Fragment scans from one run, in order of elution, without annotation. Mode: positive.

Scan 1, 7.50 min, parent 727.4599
#Mass	Relative intensity [%]
184.070	2.9
485.263	2.7
507.245	4.5
727.458	100.0

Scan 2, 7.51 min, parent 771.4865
#Mass	Relative intensity [%]
304.264	3.5
507.244	2.6
771.485	100.0

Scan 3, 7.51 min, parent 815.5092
#Mass	Relative intensity [%]
507.251	3.4
815.513	100.0

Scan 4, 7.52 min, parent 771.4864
#Mass	Relative intensity [%]
304.262	3.3
507.252	1.5
685.372	0.8
771.486	100.0

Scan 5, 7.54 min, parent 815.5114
#Mass	Relative intensity [%]
815.360	0.6
815.512	100.0
815.620	1.0

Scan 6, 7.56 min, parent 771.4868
#Mass	Relative intensity [%]
771.486	100.0

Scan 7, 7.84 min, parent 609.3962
#Mass	Relative intensity [%]
437.208	3.8
483.244	16.9
484.251	3.2
609.397	100.0

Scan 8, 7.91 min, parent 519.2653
#Mass	Relative intensity [%]
184.071	1.6
272.981	0.8
433.153	5.0
434.155	0.7
449.191	1.0
519.264	100.0

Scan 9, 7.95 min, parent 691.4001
#Mass	Relative intensity [%]
335.258	5.0
413.180	14.1
509.261	10.8
519.290	8.6
691.403	100.0

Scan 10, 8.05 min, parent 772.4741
#Mass	Relative intensity [%]
137.061	16.0
231.174	8.9
249.184	15.3
277.180	90.5
278.182	15.0
287.109	18.1
311.253	10.4
320.221	13.9
337.271	20.2
351.212	9.9
613.445	100.0
614.452	40.0
631.456	32.9
632.462	19.2
715.388	83.5
716.392	24.9
754.465	10.6
772.465	9.4

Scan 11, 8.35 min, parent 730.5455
#Mass	Relative intensity [%]
184.075	10.7
243.211	10.3
260.236	13.4
261.235	10.1
266.251	8.8
272.253	10.2
278.249	100.0
279.252	21.3
453.209	14.6
502.467	10.1
519.292	23.5
520.290	8.5
532.469	33.5
533.478	13.2
550.480	24.3
551.494	8.6
712.535	9.1
727.410	9.1

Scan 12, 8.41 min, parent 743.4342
#Mass	Relative intensity [%]
80.948	30.0
82.946	11.4
331.214	12.1
332.216	4.0
353.266	17.5
354.272	7.7
387.242	6.3
411.225	7.2
413.239	4.0
415.241	11.0
416.231	3.5
465.210	10.6
466.215	3.9
519.295	8.7
520.301	4.4
599.504	14.2
600.515	5.9
743.434	100.0

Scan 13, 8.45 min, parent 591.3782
#Mass	Relative intensity [%]
148.998	36.1
167.008	1.9
411.364	5.1
412.369	1.5
465.371	38.9
466.372	12.1
483.383	8.8
484.384	4.5
588.547	8.1
589.378	5.7
589.430	22.7
589.567	2.0
591.378	100.0

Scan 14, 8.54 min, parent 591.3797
#Mass	Relative intensity [%]
148.997	27.5
151.004	2.1
167.006	2.5
397.307	1.5
465.371	34.7
466.371	14.4
467.381	1.9
483.381	15.6
484.383	3.2
587.549	2.3
588.553	10.9
589.361	3.1
589.428	26.7
589.559	3.1
591.379	100.0

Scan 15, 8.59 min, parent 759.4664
#Mass	Relative intensity [%]
757.448	5.0
759.464	100.0

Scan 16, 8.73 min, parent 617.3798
#Mass	Relative intensity [%]
109.101	13.8
155.106	16.6
173.120	10.7
229.147	8.0
263.234	8.1
331.953	8.9
337.273	9.6
393.971	13.8
413.980	13.1
415.972	17.1
455.984	16.0
477.990	31.8
491.369	100.0
492.377	33.5
519.408	20.9
520.412	12.6
540.005	61.7
558.014	30.9

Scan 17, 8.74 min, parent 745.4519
#Mass	Relative intensity [%]
110.070	5.9
147.117	5.3
465.213	10.7
521.310	7.4
601.506	5.5
659.286	18.4
660.295	7.1
668.434	5.4
745.448	100.0

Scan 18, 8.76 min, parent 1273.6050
#Mass	Relative intensity [%]
513.358	4.7
525.181	3.7
581.242	41.1
582.247	15.5
583.261	2.5
637.305	100.0
638.308	35.0
639.313	11.3
639.363	19.5
640.365	6.6
659.291	7.0
660.291	2.1

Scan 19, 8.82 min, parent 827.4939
#Mass	Relative intensity [%]
184.077	18.0
519.294	11.4
520.293	5.3
549.268	12.4
747.019	5.5
771.464	19.6
772.483	6.2
827.493	100.0

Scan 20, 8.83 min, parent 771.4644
#Mass	Relative intensity [%]
277.221	4.4
306.274	3.1
337.271	5.1
493.241	9.6
519.290	8.3
520.305	4.2
643.459	3.0
771.465	100.0

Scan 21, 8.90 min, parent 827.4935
#Mass	Relative intensity [%]
519.293	6.3
549.277	4.3
759.468	15.2
760.462	6.0
823.585	4.4
827.490	100.0

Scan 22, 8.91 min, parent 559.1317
#Mass	Relative intensity [%]
223.063	2.9
287.003	2.1
559.130	100.0

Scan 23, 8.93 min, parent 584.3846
#Mass	Relative intensity [%]
125.610	3.2
584.381	100.0

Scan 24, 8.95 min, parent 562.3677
#Mass	Relative intensity [%]
282.280	8.5
310.308	5.6
327.332	3.7
559.129	12.3
560.143	6.8
562.369	100.0

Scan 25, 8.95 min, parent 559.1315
#Mass	Relative intensity [%]
559.132	100.0
559.510	16.4

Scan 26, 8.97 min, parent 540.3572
#Mass	Relative intensity [%]
285.005	3.2
540.357	100.0

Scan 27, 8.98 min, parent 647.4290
#Mass	Relative intensity [%]
107.088	3.5
111.076	3.3
123.118	2.9
125.099	4.2
135.115	3.5
149.131	15.9
167.144	6.9
183.044	14.1
241.181	5.8
263.238	9.1
337.277	12.2
338.277	3.6
504.412	2.8
521.418	100.0
522.425	41.5
523.427	8.0
645.434	8.3

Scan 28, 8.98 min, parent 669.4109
#Mass	Relative intensity [%]
148.998	47.0
167.008	4.7
389.168	14.6
485.265	4.8
521.419	18.7
523.438	5.8
543.403	100.0
544.401	38.7
545.407	6.7
561.418	5.2
669.411	97.4

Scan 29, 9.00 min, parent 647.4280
#Mass	Relative intensity [%]
81.069	4.4
83.087	4.3
95.085	4.7
97.101	4.5
125.094	4.2
135.117	3.7
149.133	11.2
155.010	6.2
167.142	10.9
183.040	9.6
241.179	9.5
263.240	6.1
337.275	14.8
521.420	100.0
522.424	40.7
523.423	4.0
645.432	4.7
645.464	8.3

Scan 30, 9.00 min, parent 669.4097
#Mass	Relative intensity [%]
148.998	40.3
241.178	5.4
297.240	5.5
389.168	12.3
521.422	10.5
543.402	100.0
544.405	30.3
545.407	6.8
561.407	7.2
669.414	67.5

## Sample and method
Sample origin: Solanum lycopersicum
Acquired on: maXis
Run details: method: C18 reverse phase, positive ESI, maXis Impact; time: day 4; extract: ethanol-water (19:1); treatment: fresh; organic: yes; setting: Grocery Store; material: tomato fruit; strain: cherry tomato
Data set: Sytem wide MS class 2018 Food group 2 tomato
